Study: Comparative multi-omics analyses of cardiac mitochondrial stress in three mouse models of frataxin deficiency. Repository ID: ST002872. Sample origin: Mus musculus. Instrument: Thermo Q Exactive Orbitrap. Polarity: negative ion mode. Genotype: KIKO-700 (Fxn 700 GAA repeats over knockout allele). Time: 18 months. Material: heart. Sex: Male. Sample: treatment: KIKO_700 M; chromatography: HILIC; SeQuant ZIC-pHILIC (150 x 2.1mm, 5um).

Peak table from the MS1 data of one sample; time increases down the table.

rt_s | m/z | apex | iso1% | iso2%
9 | 167.071 | 1.3e4 | - | -
11 | 137.044 | 1.3e4 | - | -
12 | 125.900 | 2.3e4 | - | -
13 | 112.023 | 2.5e4 | - | -
13 | 242.985 | 1.4e4 | - | -
15 | 113.989 | 1.2e4 | - | -
17 | 187.051 | 1.5e4 | - | -
17 | 132.057 | 1.4e4 | - | -
19 | 195.030 | 1.8e4 | - | -
19 | 148.010 | 1.2e4 | - | -
19 | 208.054 | 1.2e4 | - | -
20 | 121.041 | 3.3e4 | - | -
20 | 119.025 | 1.4e4 | - | -
20 | 194.057 | 1.3e4 | - | -
23 | 114.936 | 1.3e5 | - | -
23 | 151.007 | 1.5e4 | - | -
25 | 112.048 | 2.9e4 | - | -
25 | 149.947 | 2.2e4 | - | -
25 | 174.992 | 1.5e4 | - | -
25 | 145.025 | 1.2e4 | - | -
25 | 141.937 | 1.2e4 | - | -
27 | 125.007 | 1.6e4 | - | -
27 | 140.018 | 1.4e4 | - | -
29 | 114.936 | 1.1e5 | - | -
29 | 109.001 | 5.1e4 | - | -
31 | 149.989 | 9.7e4 | - | -
31 | 128.030 | 2.8e4 | - | -
31 | 177.034 | 2.2e4 | - | -
31 | 151.008 | 1.6e4 | - | -
31 | 183.077 | 1.5e4 | - | -
31 | 201.113 | 1.5e4 | - | -
31 | 159.102 | 1.3e4 | - | -
31 | 194.988 | 1.2e4 | - | -
33 | 393.093 | 1.4e4 | - | -
36 | 239.067 | 1.4e4 | - | -
37 | 119.025 | 1.5e4 | - | -
37 | 137.892 | 1.5e4 | - | -
39 | 125.900 | 1.6e4 | - | -
39 | 154.034 | 1.5e4 | - | -
39 | 182.021 | 1.4e4 | - | -
39 | 174.019 | 1.4e4 | - | -
39 | 201.040 | 1.4e4 | - | -
39 | 199.061 | 1.3e4 | - | -
39 | 187.015 | 1.2e4 | - | -
40 | 127.004 | 7.0e4 | - | -
40 | 138.028 | 1.5e4 | - | -
40 | 177.048 | 1.5e4 | - | -
40 | 218.046 | 1.4e4 | - | -
40 | 123.003 | 1.4e4 | - | -
41 | 207.030 | 1.7e4 | - | -
41 | 120.045 | 1.3e4 | - | -
41 | 199.097 | 1.2e4 | - | -
42 | 119.025 | 1.8e4 | - | -
44 | 114.936 | 1.1e5 | - | -
44 | 110.001 | 3.9e4 | - | -
44 | 209.045 | 1.6e4 | - | -
45 | 159.102 | 1.5e4 | - | -
46 | 149.989 | 8.1e4 | - | -
46 | 121.041 | 4.0e4 | - | -
46 | 109.001 | 4.0e4 | - | -
46 | 244.892 | 1.5e4 | - | -
46 | 393.092 | 1.3e4 | - | -
48 | 179.902 | 1.3e4 | - | -
49 | 177.048 | 1.5e4 | - | -
49 | 162.982 | 1.3e4 | - | -
50 | 149.977 | 1.8e4 | - | -
50 | 183.066 | 1.4e4 | - | -
50 | 172.958 | 1.2e4 | - | -
52 | 159.041 | 1.8e4 | - | -
52 | 119.024 | 1.8e4 | - | -
53 | 225.040 | 1.7e4 | - | -
53 | 205.062 | 1.5e4 | - | -
53 | 228.051 | 1.4e4 | - | -
56 | 114.936 | 1.1e5 | - | -
56 | 189.019 | 1.3e4 | - | -
56 | 112.020 | 1.2e4 | - | -
57 | 110.001 | 4.2e4 | - | -
57 | 199.072 | 1.5e4 | - | -
57 | 138.039 | 1.4e4 | - | -
57 | 148.970 | 1.4e4 | - | -
57 | 223.020 | 1.2e4 | - | -
58 | 149.988 | 9.2e4 | - | -
58 | 109.000 | 4.6e4 | - | -
58 | 148.023 | 1.3e4 | - | -
58 | 181.014 | 1.3e4 | - | -
60 | 149.989 | 8.1e4 | - | -
60 | 170.011 | 1.6e4 | - | -
60 | 121.031 | 1.5e4 | - | -
60 | 144.992 | 1.2e4 | - | -
61 | 193.025 | 1.4e4 | - | -
61 | 183.077 | 1.3e4 | - | -
62 | 119.025 | 1.7e4 | - | -
62 | 148.010 | 1.4e4 | - | -
62 | 169.014 | 1.2e4 | - | -
64 | 150.004 | 2.2e4 | - | -
64 | 151.008 | 1.7e4 | - | -
64 | 146.036 | 1.3e4 | - | -
65 | 112.048 | 2.6e4 | - | -
65 | 246.057 | 1.8e4 | - | -
65 | 106.981 | 1.6e4 | - | -
